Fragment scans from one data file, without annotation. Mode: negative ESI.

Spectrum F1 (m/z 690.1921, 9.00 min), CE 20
187.007 100
188.011 1
397.004 1

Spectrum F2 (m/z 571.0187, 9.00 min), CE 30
82.028 11
161.985 100
162.989 3
194.044 2
232.001 3
247.964 3
250.002 6
259.953 2
274.002 1
274.998 5
286.003 2
287.981 1
292.013 6
297.018 2
304.013 9
310.965 17
311.948 3
315.029 62
316.032 6
320.008 2
331.023 2
333.954 5
348.003 3
375.014 2
376.975 2
394.986 47
395.989 5
408.024 5

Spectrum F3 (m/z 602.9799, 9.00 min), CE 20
187.007 100
188.011 3
189.003 7
273.008 1
333.013 1
393.080 1
409.046 2
412.968 6
413.971 1
414.964 9
415.063 1
441.069 4
442.073 1
443.068 3
521.026 24
522.029 3
523.024 58
523.118 2
602.981 16

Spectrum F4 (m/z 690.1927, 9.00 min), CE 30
79.957 2
107.050 3
187.007 100
188.011 1

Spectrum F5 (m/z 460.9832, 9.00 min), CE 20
218.996 100
219.999 5
392.059 2
423.997 1
460.984 6

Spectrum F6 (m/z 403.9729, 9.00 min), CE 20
82.029 3
113.023 2
161.986 87
162.838 3
162.990 3
218.996 100
219.999 6
241.907 1
403.974 8

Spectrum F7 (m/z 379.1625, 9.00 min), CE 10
113.024 1
174.956 1
175.025 1
187.007 1
242.944 1
270.960 1
299.060 1
311.009 1
379.161 100

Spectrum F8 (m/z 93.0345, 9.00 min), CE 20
65.039 1
93.034 100

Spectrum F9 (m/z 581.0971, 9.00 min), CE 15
187.007 100
393.081 6
581.095 18

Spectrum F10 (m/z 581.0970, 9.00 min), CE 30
107.050 2
113.024 1
187.007 100
393.081 4

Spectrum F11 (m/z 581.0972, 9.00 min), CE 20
187.007 100
393.081 6
581.095 3

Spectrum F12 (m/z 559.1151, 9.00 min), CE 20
107.050 1
187.007 100
188.011 1

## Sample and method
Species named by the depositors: Homo sapiens
Study: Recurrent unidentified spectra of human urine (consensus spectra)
